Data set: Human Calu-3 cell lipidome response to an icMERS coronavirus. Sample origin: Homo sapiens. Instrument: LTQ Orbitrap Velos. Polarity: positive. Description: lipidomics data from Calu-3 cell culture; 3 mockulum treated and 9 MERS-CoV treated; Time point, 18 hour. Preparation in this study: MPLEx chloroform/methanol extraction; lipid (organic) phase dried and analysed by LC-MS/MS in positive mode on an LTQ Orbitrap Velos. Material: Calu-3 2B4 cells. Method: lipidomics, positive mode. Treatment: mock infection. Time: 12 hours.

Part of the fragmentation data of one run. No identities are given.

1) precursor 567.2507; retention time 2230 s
511.1772 100
510.2382 50
509.2364 7
455.1062 5
454.1399 4
378.0811 3
377.0806 2
337.1677 7
336.1493 7
335.1644 5
280.0518 3
279.0578 3
273.1596 4
272.1583 6
271.1422 3
216.0499 3
215.0533 3

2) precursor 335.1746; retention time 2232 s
317.3316 4
295.2293 3
283.2263 3
281.1571 7
279.1188 100
277.1453 12
271.2228 26
253.2451 2
243.1930 41
223.0283 23
215.1166 8
213.2329 6
205.0061 3

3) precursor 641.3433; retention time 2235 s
630.3329 4
624.4496 100
623.6707 33
622.7388 5
606.4604 3
599.6358 3
597.7527 2
585.3044 3
584.6994 2
583.4971 5
581.4369 8
569.6304 3
567.4970 2
529.3284 2
517.5803 2
481.6543 2
434.3204 3
421.3919 2
385.2670 2
355.2276 3
283.3166 2

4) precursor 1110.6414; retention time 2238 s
1101.7327 40
1093.5148 42
1092.6482 92
1053.6339 26
1052.0486 22
1051.1379 100
1033.7292 33
1025.9344 21
1024.7400 26
1021.8891 20
1016.1387 38
1008.2102 23
955.8034 35
950.8703 46
934.7532 39
923.3267 19
912.0458 24
905.3930 31
904.2864 16
869.0337 28
826.3682 50
823.6413 26
805.4389 34
800.3767 43
758.4539 32
711.4632 17
674.6326 37
634.5195 26
571.2821 21
515.5202 30
506.2471 29
500.2751 37
491.0786 18
490.3077 56
489.3461 99
344.1696 18

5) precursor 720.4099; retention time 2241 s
720.4006 19
702.6386 5
621.3231 100
579.4317 3
364.2373 6
357.2950 2
184.0537 8

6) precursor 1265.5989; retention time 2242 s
645.3701 59
644.3883 100
643.4513 59

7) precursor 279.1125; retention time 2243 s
261.1440 6
225.0306 3
223.0160 100
221.0633 3
215.0746 34
204.9851 14
197.0571 3
193.0040 5
187.0555 7
159.0171 4

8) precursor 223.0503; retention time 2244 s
207.0308 11
205.0191 100
204.1499 3
195.0969 3
187.1605 4
183.0588 10
179.1459 3
177.0831 3
165.1967 6
163.1206 4
159.0357 38
157.0714 7
143.0482 11
141.0600 12

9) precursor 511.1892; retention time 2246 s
511.1899 100
455.1276 31
454.1252 57
453.1212 10
399.0658 3
398.0619 6
397.0598 3
299.1305 1
298.1282 5
297.1245 3
281.1199 4
280.1172 15
279.1140 11
242.0647 3
241.0624 4
225.0572 7
224.0550 31
223.0515 38
175.0153 1

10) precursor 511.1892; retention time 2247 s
455.1178 46
454.1947 100
453.2857 20
398.0966 4
280.1042 8
279.0940 6
225.0123 2
224.0026 10
223.0040 12

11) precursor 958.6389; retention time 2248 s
621.3093 92
565.2484 20
509.1843 100
453.1224 23
433.1519 9
338.3412 8
335.1761 21
279.1137 24
271.2057 16
241.1922 2
223.0517 15
215.1427 12
213.1647 3
193.0416 3
184.0698 2
159.0801 3
115.1084 2
103.9688 2

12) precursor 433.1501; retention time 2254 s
415.3584 5
377.1024 100
321.0212 30
279.0838 26
244.9556 13
223.0071 9
215.0841 9
158.9648 2

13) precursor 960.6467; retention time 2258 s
623.3843 88
622.3978 100
621.3738 40
340.3964 3

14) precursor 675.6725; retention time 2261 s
646.5252 5
603.0667 6
560.2614 5
545.3052 5
509.1622 8
467.8927 6
464.3413 5
402.4532 6
338.3406 24
321.3155 15
309.2215 5
303.3029 9
285.8909 5
256.0482 5
200.0940 6
186.0784 7
185.0774 21
184.0729 100
138.0248 5
135.1158 6
128.9535 10
96.0360 4
94.9473 4

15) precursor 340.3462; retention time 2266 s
323.3596 100
322.3971 15
305.3470 48
304.3344 9
303.3599 3
284.2903 4
270.3049 2
269.3072 2
256.3114 2
255.3139 2
242.2573 3
241.2432 2
227.2001 2
213.2653 3

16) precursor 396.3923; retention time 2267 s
379.3936 20
378.3352 100
368.4284 14
364.2690 12
361.3336 6
360.3632 5
352.7685 8
350.3085 15
338.3368 7
337.2725 6
336.2004 16
324.3395 7
313.2351 5
311.9851 3
311.0391 7
308.1825 3
306.2588 7
305.3351 4
298.3321 3
284.2711 44
281.3443 3
278.2519 3
268.2414 3
267.1310 3
242.1899 7
240.9742 20
239.0381 7
223.0016 83
214.2434 3
193.1403 3
191.1510 4
182.9088 4
180.1107 3
152.1857 5
140.0527 3
112.0257 3

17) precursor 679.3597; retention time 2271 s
671.1443 25
662.5388 67
661.5696 100
660.5462 12
643.6447 32
634.9716 40
633.5887 15
623.3718 46
621.5012 12
619.4243 48
601.0524 17
597.7406 10
595.1438 27
594.2078 20
585.5165 10
581.2988 17
579.3975 15
567.4316 13
563.3020 24
559.4522 11
509.7091 11
491.3655 12
477.4112 12
469.4583 13
451.2965 12
436.2049 14
423.3327 10
373.4612 17
341.7972 21
340.8500 37
339.4030 26
335.0072 13
292.2178 11
290.2370 11
255.0654 12
184.0849 18

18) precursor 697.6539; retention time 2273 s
681.5391 5
680.5051 39
679.5856 19
667.5635 5
663.4218 3
661.6088 8
655.3138 28
642.3635 4
640.4117 7
639.4644 12
638.5573 30
637.4404 14
636.7388 6
622.4331 7
616.2405 4
614.6406 4
613.2526 10
612.3151 11
604.6198 3
600.5811 26
599.5248 100
577.5877 12
573.0189 4
509.4357 4
492.5137 3
487.5337 4
435.4458 7
394.3180 4
384.3837 5
369.1824 3
364.3259 5
341.3233 4
339.2684 4
323.3578 8
299.0470 4
184.0455 4

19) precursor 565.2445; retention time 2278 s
548.4376 3
547.4791 8
546.5083 4
509.2643 100
453.2358 7
371.1896 3
335.1987 15
279.0666 6
271.1844 9
241.2618 3
215.1138 5

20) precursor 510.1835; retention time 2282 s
510.1883 8
454.1254 14
453.1217 26
398.0609 5
397.0602 12
298.1291 2
297.1242 6
280.1172 4
279.1140 14
242.0654 4
241.0620 9
239.0754 73
238.0793 30
237.0791 90
224.0548 31
223.0515 100
205.0419 2
175.0149 3

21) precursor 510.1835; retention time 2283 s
492.5220 3
491.5420 2
461.2066 100
454.1789 9
453.1996 14
239.0748 15
238.0742 7
237.0747 16
223.0302 2

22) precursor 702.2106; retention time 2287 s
685.6104 40
684.6971 31
683.7122 17
667.2504 77
666.5258 15
658.5240 8
651.1715 9
646.2759 7
644.6013 6
643.6344 12
642.2490 27
617.3515 9
616.5178 5
615.3574 7
603.7195 5
589.4056 9
588.2941 5
553.5289 4
519.2766 14
505.3367 4
503.4166 20
501.2457 5
484.3347 15
463.2346 8
445.1949 100
429.0551 99
371.0707 74
364.2367 35
355.0488 36
339.3733 6
315.0205 4
297.0932 16
280.9860 11
265.1170 6
223.1088 32
207.0643 11

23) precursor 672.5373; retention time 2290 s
657.7049 4
655.4957 3
613.4838 6
612.5751 26
597.6663 3
561.5674 3
560.4641 100
556.5010 3
527.5432 2
518.4548 4
501.4590 9
500.4649 4
476.4465 4
475.4413 59
363.2519 5
138.0228 2

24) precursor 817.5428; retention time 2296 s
688.4420 17
632.2874 100
631.0219 3
576.2316 80
507.3427 3
219.0699 10

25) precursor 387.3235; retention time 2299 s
370.3803 8
369.3760 8
352.3562 2
219.1200 7
202.0474 3
201.1111 100
173.0295 10

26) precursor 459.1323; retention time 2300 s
403.2020 4
355.0691 6
299.0605 3
285.0096 5
281.0509 5
266.9985 3
239.0947 3
237.0789 100
221.0840 13
181.0703 2
163.0602 18
149.0449 5
128.9530 3

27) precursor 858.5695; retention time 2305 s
774.7856 6
771.4786 26
687.9787 6
304.2383 5
270.8101 6
257.0417 6
251.9543 6
251.0498 5
244.9983 5
207.9981 12
184.0731 100
132.9676 6
128.9525 6
118.0779 5

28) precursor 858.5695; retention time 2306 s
841.6424 26
840.6157 70
837.6934 10
831.9766 9
830.6158 8
827.8815 14
824.3551 19
822.8964 9
820.9478 11
815.4922 35
801.5223 11
800.6477 32
799.8424 28
799.0614 40
793.9744 9
789.7429 16
774.3921 24
773.5582 11
772.8015 26
771.6636 80
769.6356 13
765.6393 10
760.7148 12
715.6824 14
687.6469 8
674.2883 9
673.6619 100
659.7784 49
652.5939 11
651.6003 9
579.5847 8
534.5035 22
519.9966 8
478.7177 14
458.2582 9
184.0607 33

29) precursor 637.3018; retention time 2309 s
637.3016 9
581.2414 100
525.1783 48
469.1169 7
393.0856 23
337.0227 12
295.1107 2
239.0456 2
147.1166 2

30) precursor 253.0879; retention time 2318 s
236.1541 30
235.2004 100
225.2685 8
218.1993 5
217.1507 17
211.0011 61
207.1718 7
197.1628 4
196.1715 16
195.0255 45
192.9790 49
183.1474 2
181.1614 4
178.9952 2
178.2043 7
176.9948 3
175.0886 8
169.0849 7
167.0211 3
165.1344 4
153.1529 3
151.0732 9
143.1326 3
141.0856 3
136.9621 7
123.1356 6
121.1113 2
111.0678 5
109.1308 7
99.0473 3
95.0799 4

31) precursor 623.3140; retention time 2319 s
623.3152 74
567.2536 3
511.1897 19
510.1866 10
509.1743 2
455.1281 4
454.1223 3
435.1588 4
434.1553 12
433.1537 8
337.1844 6
336.1796 7
335.1764 5
281.1192 3
280.1176 5
279.1140 5
273.2111 4
272.2086 8
271.2058 5
224.0560 4
223.0505 2
216.1460 4
215.1431 3
185.0766 13
184.0730 100

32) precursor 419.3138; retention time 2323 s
401.4053 5
307.1397 4
293.1530 42
289.1022 9
279.1770 4
275.0874 100
261.0937 9
148.9483 11
141.0755 7
127.0406 80
113.1267 6
99.1189 2
85.0747 26
71.0651 11

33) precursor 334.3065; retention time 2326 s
325.1948 14
317.2815 20
316.2168 100
305.3618 9
298.2443 13
288.1304 5
278.1603 4
277.2052 15
276.3131 26
274.0298 32
270.1904 8
267.1341 5
250.0089 21
248.8414 6
247.2222 12
238.2057 9
220.1915 6
219.2742 6
217.1223 4
206.1537 4
194.1932 7
193.1671 6
191.1870 7
187.0756 4
186.1339 3
171.0348 15
165.0491 19
161.0280 8
140.0125 8
138.1781 7
123.0873 9
122.0306 6
119.0117 9
112.9318 8
97.0190 4
96.1060 5

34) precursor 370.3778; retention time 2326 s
352.3578 8
329.0089 3
310.9954 5
300.3250 9
282.3154 3
268.9492 7
195.0356 100
192.8968 2
159.0139 2
128.9531 3
116.9676 25

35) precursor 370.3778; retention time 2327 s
362.1800 2
355.2334 5
353.2642 21
352.4112 100
329.0687 55
328.2584 4
324.3645 3
314.3696 5
312.1125 2
311.1103 5
310.3145 5
309.3499 3
300.3398 23
298.3372 3
297.2462 2
295.1707 8
288.9536 3
287.9631 3
285.0059 3
283.2180 3
282.3543 11
240.2538 2
237.0846 2
227.2546 3
203.1003 3
195.0187 12
184.1635 2
137.0190 2

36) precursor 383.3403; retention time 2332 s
366.2935 10
365.3170 100
355.4095 8
347.4141 16
341.2239 15
339.1215 17
337.3699 5
327.2345 20
325.1944 5
324.3690 6
323.2949 50
321.3361 8
319.3228 6
311.3714 5
309.3026 8
295.3526 15
281.3102 22
271.2567 5
253.2158 5
247.2956 11
197.1470 5
193.1972 7
187.1677 5
154.9676 5
137.1211 9
135.1182 5
123.0767 6

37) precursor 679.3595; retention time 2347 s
663.2783 9
662.4884 77
661.5748 100
660.6917 19
653.2141 8
644.5251 15
636.0322 13
635.0702 10
624.4927 7
623.5699 22
621.5189 31
620.4608 12
619.6255 12
619.0182 20
605.6462 9
595.0803 29
594.1429 44
591.5750 14
571.5602 8
565.7260 11
549.9128 10
537.4996 11
507.7145 7
477.5784 8
475.8556 15
443.2910 11
393.1752 10
381.1524 8
380.3402 7
353.2820 12
317.3865 13
312.3743 21
309.1763 12
267.0930 12
195.2092 9
184.0089 16

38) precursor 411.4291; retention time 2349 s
395.4007 6
394.4065 33
393.3634 100
382.4518 8
375.4226 13
369.3004 27
367.2437 6
365.4223 3
360.1595 5
355.3104 7
354.2403 3
353.2918 18
352.2034 8
351.3098 27
345.4149 12
341.3397 3
337.3357 7
330.1600 7
329.2766 9
326.9962 12
325.9014 5
323.3304 6
311.3793 5
298.3124 6
293.1198 6
279.2685 11
271.2918 3
239.1943 7
229.1535 4
216.9734 86
183.0634 3
181.0532 4
179.1050 4
153.0302 3
109.0664 4
100.0229 16

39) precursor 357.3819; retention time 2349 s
357.3799 100
339.3445 81
316.8531 13
242.8041 9
233.9576 10
214.9138 9
161.1251 8
161.0934 9
160.2001 8
137.0745 8
135.8449 8
131.0833 8
128.9534 32
122.1362 8

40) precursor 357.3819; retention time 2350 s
348.7751 7
341.3755 6
340.3799 16
339.4102 100
329.3357 6
325.4019 3
315.2008 6
313.2399 10
303.1425 3
299.1975 4
298.0624 9
297.2957 15
291.3387 3
286.3013 3
285.0428 4
284.2314 5
281.3016 4
274.0954 4
273.2018 5
269.1741 10
247.1923 5
245.1240 5
244.0984 4
241.1152 4
231.1863 3
225.0873 11
204.0598 3
203.1710 5
191.1311 5
179.1111 4
177.0229 4
175.9978 3
175.0273 8
171.1445 3
163.0668 9
136.9963 3
